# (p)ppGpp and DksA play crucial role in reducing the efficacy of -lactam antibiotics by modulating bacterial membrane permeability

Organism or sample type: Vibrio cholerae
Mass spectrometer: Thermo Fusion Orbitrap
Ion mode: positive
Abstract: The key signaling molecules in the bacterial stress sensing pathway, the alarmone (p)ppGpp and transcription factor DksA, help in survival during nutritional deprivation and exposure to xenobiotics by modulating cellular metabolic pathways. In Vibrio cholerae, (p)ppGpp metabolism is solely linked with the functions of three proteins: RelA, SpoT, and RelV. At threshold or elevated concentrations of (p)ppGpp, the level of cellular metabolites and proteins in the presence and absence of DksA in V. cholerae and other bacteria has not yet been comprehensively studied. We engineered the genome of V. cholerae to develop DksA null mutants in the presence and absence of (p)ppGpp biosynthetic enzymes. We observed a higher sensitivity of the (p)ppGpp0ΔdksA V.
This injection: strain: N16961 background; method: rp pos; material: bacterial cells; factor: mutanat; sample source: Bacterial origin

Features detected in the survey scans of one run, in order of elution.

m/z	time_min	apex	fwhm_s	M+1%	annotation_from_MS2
375.1148	4.06	3.2e5	7	12
376.1018	4.09	5.1e4	7	-
350.1017	4.12	7.8e4	5	-
403.1276	4.18	4.5e4	277	-
495.6574	4.21	7.4e5	5	38
263.0697	4.27	2.2e5	7	-	C9H15N2O5S+
590.6705	4.27	5.0e4	9	40
524.6600	4.30	3.6e4	9	-
630.6516	4.32	7.3e4	9	-
597.6784	4.35	1.2e6	7	52
608.6694	4.35	4.0e5	7	50
619.6606	4.35	1.6e5	7	42
616.6517	4.35	9.8e4	7	-
609.6575	4.35	7.5e4	7	-
624.1338	4.35	6.7e4	7	47
627.6432	4.35	5.8e4	7	-
276.1078	4.38	1.6e5	5	-
262.0921	4.38	1.6e5	5	-
298.0898	4.38	1.3e5	5	-
284.0741	4.38	1.1e5	5	-
318.1660	4.41	1.0e5	7	-	C13H24N3O6+
538.1837	4.41	3.8e4	5	-
374.6304	4.47	4.6e4	7	43
348.1766	4.47	4.5e4	9	-
166.0863	4.50	1.5e6	7	10	C9H12NO2+
120.0809	4.50	2.6e5	7	-	C8H10N+
479.1873	4.53	2.1e5	5	19
501.1692	4.53	1.2e5	5	-
768.1226	4.53	4.8e4	18	26	Coenzyme a, C21H36N7O16P3S [M+H]+
367.6408	4.59	9.3e4	7	32
135.1016	4.68	6.7e4	307	-
648.2723	4.74	2.2e5	5	27
537.0991	4.77	9.6e4	11	44
261.1445	4.80	3.7e5	12	11	C11H21N2O5+
155.0315	4.80	2.6e5	5	-
115.0391	4.80	9.1e4	9	-
506.2220	4.80	8.5e4	7	66
354.0789	4.83	9.3e4	5	-
196.0968	4.83	5.8e4	5	-
255.0588	4.86	1.7e5	18	9	C8H12N2NaO6+
233.0768	4.86	6.3e4	20	10
250.1034	4.86	3.9e4	18	-
302.1962	4.89	3.0e5	5	14
175.0900	4.89	3.6e4	7	-
220.1180	4.92	1.7e5	5	-	pantothenic acid, C9H17NO5 [M+H]+
242.0999	4.92	8.9e4	5	-
137.1327	4.97	5.5e5	308	-
243.1829	5.00	1.3e5	5	26
233.1748	5.00	8.7e4	307	-	C12H25O4+
326.1098	5.12	1.3e6	7	13
348.0915	5.12	1.8e5	5	-
719.3094	5.18	7.6e5	5	31
311.0986	5.18	1.6e5	5	-
534.2771	5.18	1.1e5	5	22
741.2916	5.18	8.7e4	5	-
333.0806	5.18	5.7e4	5	-
231.1703	5.18	4.7e4	5	-
229.1547	5.24	7.7e4	9	13
730.2427	5.27	3.7e5	12	34
365.6251	5.27	2.8e5	7	33
752.2252	5.27	7.3e4	7	31
376.6160	5.27	6.3e4	7	-
360.2017	5.30	3.7e4	5	-
922.3888	5.33	3.2e5	5	40	C37H60N7O20+
461.6981	5.33	5.6e4	5	-
480.6716	5.33	3.7e4	5	-
121.0860	5.36	4.9e4	80	-
149.0026	5.39	1.1e5	156	-
84.9599	5.39	9.8e4	284	-
119.0190	5.39	4.6e4	147	-
205.0972	5.51	2.2e5	7	10	Tryptophan, C11H12N2O2 [M+H]+
188.0706	5.51	7.4e4	7	-
293.1909	5.51	5.6e4	7	35
298.0970	5.54	1.2e6	5	12	5'-methylthioadenosine, C11H15N5O3S [M+H]+
549.0781	5.54	3.1e5	7	36
728.2270	5.54	1.5e5	9	35
227.1754	5.54	8.2e4	5	-	C12H23N2O2+
364.6173	5.54	6.0e4	7	26
249.1574	5.54	4.4e4	5	-
560.0695	5.54	3.8e4	7	-
139.1118	5.57	2.7e5	307	-	C9H15O+
132.9583	5.57	7.4e4	149	-
125.0390	5.57	5.3e4	126	-
261.1309	5.57	4.0e4	9	-
239.1982	5.66	5.6e5	160	-
88.0758	5.69	4.0e4	516	-
296.1354	5.69	3.6e4	7	-
134.9965	5.72	9.4e4	114	-
116.9860	5.75	2.0e5	114	-
396.5439	5.75	1.9e5	7	24
133.0346	5.75	7.8e4	106	-
111.1169	5.75	7.0e4	200	-	C8H15+
792.0806	5.75	4.5e4	9	-
372.1051	5.80	5.1e4	7	-
162.9914	5.83	3.7e4	21	-
137.1326	5.86	5.0e5	216	-
153.1275	5.86	2.2e5	140	-
371.2167	5.86	1.0e5	7	56
149.0026	5.89	1.1e5	110	-
81.0700	5.92	1.3e5	216	-
109.1013	5.95	3.8e4	174	-	C8H13+
163.9767	6.04	9.0e4	158	-
786.1645	6.07	1.1e5	5	25
138.1359	6.07	6.4e4	215	-
185.0809	6.07	5.1e4	18	15	C9H13O4+
207.0628	6.07	4.0e4	16	10
287.2217	6.07	3.6e4	456	-
305.1571	6.10	4.8e4	7	-
283.1752	6.10	4.0e4	7	-
346.1974	6.13	4.6e5	7	19
111.1169	6.16	6.8e4	34	-	C8H15+
125.0390	6.28	5.5e4	108	-
417.5493	6.43	2.0e5	9	31
344.2280	6.60	4.9e4	7	-	C14H30O8 [M+NH4]+
349.1835	6.60	4.5e4	7	-
479.0940	6.60	3.5e4	5	-
414.8971	6.75	1.3e5	11	63
245.1860	6.75	6.2e4	7	-	C12H25N2O3+
377.2241	6.78	3.9e4	9	67
348.2135	6.78	3.5e4	9	58
392.2180	6.81	3.9e4	7	-
162.9914	6.93	3.6e4	14	-
359.2289	6.96	3.8e4	5	-
238.0993	6.99	5.0e4	5	-
393.2095	6.99	4.7e4	7	-
388.2542	6.99	4.5e4	7	-
377.1456	7.13	1.2e5	5	-	C17H21N4O6+
340.2596	7.13	7.2e4	7	-
362.2415	7.13	5.9e4	7	-
399.1276	7.13	4.2e4	5	-
162.9914	7.16	3.7e4	12	-
360.2130	7.22	4.2e5	7	19	C16H30N3O6+
432.2804	7.25	6.1e4	7	-
437.2359	7.25	5.8e4	7	-
446.2609	7.25	5.5e4	7	-
444.2679	7.25	4.0e4	5	-
415.2538	7.28	4.0e4	7	-
379.2232	7.31	1.4e5	9	32
481.2620	7.46	6.6e4	7	-
239.0890	7.46	4.7e4	9	-
476.3067	7.49	5.9e4	7	-
460.7548	7.55	8.8e4	7	65
241.0682	7.58	2.0e5	7	10
87.0806	7.58	1.1e5	133	-	C5H11O+
236.1129	7.58	7.9e4	7	-
159.0652	7.58	6.8e4	7	-
503.3064	7.64	5.4e4	7	-
520.3330	7.67	6.6e4	7	-
231.1704	7.67	6.1e4	9	-	C11H23N2O3+
182.1904	7.67	5.5e4	7	-
162.9914	7.67	3.6e4	115	-
127.0347	7.70	3.7e4	158	-
609.3095	7.70	3.7e4	7	-
197.0785	7.75	4.0e4	9	-
564.3592	7.78	6.3e4	5	-	C24H50O13 [M+NH4]+
569.3135	7.78	4.8e4	5	-
547.3326	7.78	4.5e4	5	-
111.0806	7.81	1.2e5	16	9	C7H11O+
199.0941	7.87	1.3e5	11	9
175.0359	7.90	5.2e4	20	-	C6H11N2S2+
197.0178	7.90	4.9e4	14	-
611.1975	7.93	6.3e4	7	22
301.1687	7.93	4.5e4	305	-
633.1793	7.93	4.2e4	7	-
558.8024	7.96	4.2e4	5	-
487.2188	8.11	4.6e5	7	27	C24H31N4O7+
218.2115	8.11	1.4e5	7	-	C12H28NO2+
134.9966	8.11	1.2e5	216	-
321.1309	8.14	1.2e5	9	16
693.3675	8.14	6.0e4	5	84
381.7267	8.14	4.4e4	7	-
167.1043	8.14	4.3e4	9	-
241.2037	8.20	8.1e4	7	-
142.1227	8.20	7.2e4	18	-
304.2483	8.23	9.6e4	18	15	C16H34NO4+
103.0755	8.23	8.6e4	149	-
564.8211	8.23	4.0e4	9	48
185.1149	8.26	8.7e5	9	9
163.1329	8.26	3.8e5	9	9
107.0704	8.26	7.1e4	9	-
593.3660	8.26	5.1e4	7	-
89.0599	8.26	4.0e4	11	-
567.2990	8.26	3.9e4	9	53
589.3121	8.29	3.9e4	11	55
567.3301	8.29	3.5e4	9	47
223.1305	8.32	1.3e5	9	12
608.8475	8.32	4.3e4	9	63
611.3251	8.32	4.2e4	9	65
589.3432	8.32	3.9e4	9	57
211.0941	8.35	1.8e5	7	9
611.3562	8.35	4.3e4	9	60
217.1435	8.35	3.6e4	11	-
171.1492	8.38	4.6e4	12	-
633.3382	8.38	4.3e4	9	72
630.8606	8.38	4.3e4	9	59
652.8738	8.41	4.7e4	9	74
633.3693	8.41	3.8e4	9	60
217.0471	8.43	1.1e5	7	-
150.9689	8.43	9.7e4	98	-
306.2639	8.43	5.7e4	14	-
163.0390	8.43	5.1e4	9	-
655.3825	8.43	3.8e4	9	70
197.0784	8.46	6.3e4	7	-
83.0857	8.49	5.4e4	44	-
163.0754	8.49	4.6e4	7	-
997.1693	8.55	3.9e4	5	-
118.9791	8.58	7.3e4	144	-
317.1411	8.58	3.6e4	89	-
132.9583	8.61	2.3e5	156	-
164.9845	8.61	1.0e5	96	-
213.1098	8.70	6.2e6	7	10
191.1279	8.70	2.3e6	7	10	C9H19O4+
73.0286	8.70	4.8e5	7	-
208.1544	8.70	3.7e5	7	-	C9H22NO4+
135.0653	8.70	1.2e5	7	-
275.0802	8.70	1.2e5	7	-
291.0526	8.70	9.1e4	7	-
229.0837	8.70	6.9e4	7	-
259.1027	8.70	4.1e4	5	-
101.0962	8.70	4.0e4	43	-
211.1330	8.73	1.3e6	7	14	C12H19O3+
233.1150	8.73	8.6e5	7	12	C12H18NaO3+
423.2354	8.73	1.6e5	5	-
271.0941	8.76	1.3e5	7	-
249.1123	8.76	6.6e4	7	-
266.1387	8.76	4.1e4	5	-
257.1359	8.79	8.3e4	9	-
235.1541	8.79	3.6e4	9	-
116.9861	8.82	3.0e5	216	-
298.2433	8.82	6.4e4	186	-
261.1097	8.82	3.8e4	11	-
246.2428	8.88	1.4e5	11	-	C14H32NO2+
237.1097	8.88	4.8e4	7	-
219.0991	8.88	3.8e4	7	-
304.2483	8.91	6.8e4	9	-
211.1693	8.91	4.4e4	12	-
117.0911	8.94	1.2e5	30	7
750.1884	8.94	1.1e5	7	35
227.1254	8.94	9.8e4	7	-
193.1587	8.97	1.1e5	9	-
233.1512	8.97	9.9e4	9	-
262.2377	8.97	6.3e4	5	-
431.1889	8.97	4.3e4	5	-
401.1596	8.97	3.9e4	7	-
239.1983	9.03	7.1e5	216	14
239.1618	9.03	1.0e5	216	-
275.0890	9.03	4.6e4	5	-
301.1410	9.05	4.6e4	41	-
167.1067	9.05	3.8e4	14	-
351.2490	9.08	6.6e4	9	-	C16H35N2O6+
136.0734	9.08	5.3e4	286	-
134.0813	9.08	4.1e4	160	-
297.2400	9.11	3.5e5	188	-	C16H34NaO3+
309.2037	9.11	8.8e4	215	-
441.2977	9.11	3.8e4	44	-
245.0786	9.14	7.3e5	5	13
177.0547	9.14	2.2e5	5	-
223.0965	9.14	2.1e5	5	-
193.1587	9.14	1.4e5	9	14	C13H21O+
233.1512	9.14	1.0e5	7	16	C13H22NaO2+
149.0234	9.14	6.8e4	9	-
215.1254	9.14	5.6e4	170	13
97.1013	9.14	5.1e4	18	-
441.1521	9.17	4.1e4	14	25
268.1544	9.20	3.5e5	5	14
273.1098	9.20	2.9e5	7	14
213.1461	9.20	9.7e4	9	-
191.1066	9.20	6.2e4	11	11
283.1542	9.20	4.5e4	9	-
213.0887	9.20	3.6e4	12	-
282.2041	9.23	6.3e5	7	15
162.0761	9.23	3.1e5	202	7	C6H12NO4+
283.2244	9.23	1.9e5	190	-	C15H32NaO3+
301.1047	9.23	8.7e4	7	-
372.2435	9.23	4.5e4	7	-
228.1959	9.26	9.2e5	7	14	C13H26NO2+
277.1411	9.26	5.7e5	7	15	C14H22NaO4+
255.1592	9.26	5.5e5	7	16	C14H23O4+
272.1857	9.26	2.4e5	5	-	C14H26NO4+
250.1777	9.26	1.6e5	7	-
219.1355	9.26	4.0e4	9	-
197.1536	9.26	3.7e4	25	-
158.1541	9.29	5.8e5	7	-	C9H20NO+
193.1200	9.29	1.2e5	7	-	C12H17O2+
247.1304	9.29	1.0e5	9	-
171.1380	9.29	8.5e4	9	-
409.1624	9.32	1.2e6	7	-
404.2070	9.32	1.1e6	7	-	C22H30NO6+
387.1804	9.32	6.3e5	7	-	C22H27O6+
195.1380	9.32	7.1e4	9	-
101.0033	9.32	6.5e4	76	-
433.2416	9.32	4.4e4	9	-
223.1330	9.32	4.2e4	7	-
135.0805	9.32	4.1e4	7	-
706.2718	9.35	4.8e4	7	-
235.1693	9.38	8.2e4	9	-	C15H23O2+
179.1067	9.38	5.6e4	11	-
376.2596	9.44	6.0e7	7	22	C21H34N3O3+
398.2415	9.44	1.6e7	9	23
393.2861	9.44	1.3e7	9	23
768.5380	9.44	4.9e6	5	46
290.2689	9.44	9.3e5	7	-	C16H36NO3+
421.3172	9.44	6.4e5	9	-
449.3485	9.44	5.2e5	9	23
476.1841	9.44	5.2e5	5	24
537.3281	9.44	4.0e5	9	29
444.2342	9.44	3.3e5	5	27
460.2117	9.44	3.1e5	7	23
455.3016	9.44	2.1e5	7	-
230.2478	9.44	1.2e5	5	-
432.1790	9.44	1.1e5	5	-
465.3072	9.44	5.8e4	7	-
415.2184	9.44	5.7e4	7	-
466.2290	9.44	5.1e4	7	-
565.3643	9.44	4.9e4	7	81
477.2014	9.44	3.7e4	7	-
463.3277	9.47	8.3e4	7	-
672.4922	9.47	7.3e4	9	42
509.3334	9.47	7.1e4	7	-
225.1961	9.47	5.2e4	11	-
241.1410	9.53	4.7e5	7	-	C11H22NaO4+
311.1853	9.53	2.8e5	5	-
333.1672	9.53	2.0e5	5	-
251.1278	9.53	1.9e5	7	-	C14H19O4+
273.1097	9.53	1.7e5	7	-
219.1590	9.53	1.5e5	7	-	C11H23O4+
415.3167	9.53	4.8e4	7	-
317.1724	9.56	3.5e5	7	16
288.2897	9.56	2.1e5	9	19
449.1489	9.56	1.8e5	7	-
583.2552	9.56	1.8e5	7	36
277.1799	9.56	1.2e5	7	-	C17H25O3+
213.1097	9.56	1.2e5	66	-
471.1310	9.56	7.9e4	5	-
217.1223	9.56	5.6e4	7	-
371.3156	9.56	5.1e4	27	28
425.1571	9.56	5.0e4	7	-
432.2025	9.59	2.7e5	5	-
410.2205	9.59	2.2e5	5	-
295.1904	9.59	1.6e5	5	-
427.2471	9.59	1.6e5	5	-
429.2442	9.59	5.5e4	5	-
201.1250	9.59	4.4e4	12	-
304.3000	9.62	8.5e6	7	22	C21H38N [M]+
267.1566	9.62	4.1e4	11	-
407.3018	9.62	4.1e4	7	-
244.2635	9.62	3.9e4	11	-
170.0964	9.62	3.8e4	9	-
287.1407	9.64	3.7e4	7	-
249.1457	9.64	3.7e4	9	-
432.2383	9.67	1.5e6	7	26
437.1936	9.67	1.3e6	7	-
415.2117	9.67	8.7e5	7	-
249.1849	9.67	2.4e5	9	-	C16H25O2+
149.0961	9.67	7.9e4	7	-
195.1016	9.70	8.3e4	7	-
239.1618	9.73	2.8e5	9	13
233.1537	9.73	9.2e4	7	-
369.3113	9.76	4.4e5	7	23	C21H41N2O3+
387.1932	9.76	3.2e5	5	-
409.1751	9.76	1.7e5	5	-
293.1748	9.76	1.6e5	7	-	C17H25O4+
315.1567	9.76	1.4e5	7	-
272.2584	9.76	1.1e5	5	-
760.4863	9.76	8.4e4	41	45
256.2999	9.79	1.5e5	7	21	C17H38N [M]+
228.1958	9.79	9.0e4	7	-
296.2197	9.79	5.6e4	7	-
237.1460	9.79	4.1e4	9	-
392.2545	9.82	6.8e5	5	-	C21H34N3O4+
414.2364	9.82	6.5e5	5	-
409.2810	9.82	2.5e5	5	-	C21H37N4O4+
179.1431	9.82	1.5e5	23	-	C12H19O+
343.2956	9.85	9.1e5	7	-	Lauramidopropyl betaine, C19H38N2O3 [M+H]+
319.0788	9.85	4.2e4	7	-
738.5043	9.88	8.9e5	43	45	C39H74NO8P [M+Na]+
377.7384	9.88	2.2e5	52	-
719.5310	9.88	1.2e5	36	-
243.1355	9.88	7.5e4	11	-
221.1536	9.88	6.3e4	14	-	C12H22NaO2+
199.1693	9.91	4.8e5	9	13	C12H23O2+
221.1512	9.91	4.2e5	5	12	C12H22NaO2+
181.1587	9.91	1.6e5	7	-
261.1461	9.91	1.2e5	5	-
316.3211	9.91	7.2e4	12	-
386.2263	9.91	4.5e4	50	-
743.9835	9.91	3.6e4	30	-
332.3313	9.94	5.9e6	7	25	C23H42N [M]+
203.1431	9.94	2.7e5	9	14	C14H19O+
251.1642	9.94	1.1e5	5	-	C15H23O3+
225.1250	9.94	9.0e4	9	-	C14H18NaO+
371.3268	9.94	3.6e4	7	-
301.1773	9.97	1.1e5	5	-
369.7497	9.97	1.1e5	46	55
378.2401	9.97	1.0e5	48	26
296.2222	9.97	8.8e4	5	-
287.2007	9.97	4.3e4	7	-
385.7246	10.00	9.7e4	44	-
735.4957	10.00	5.1e4	32	91
463.4735	10.00	4.3e4	14	29
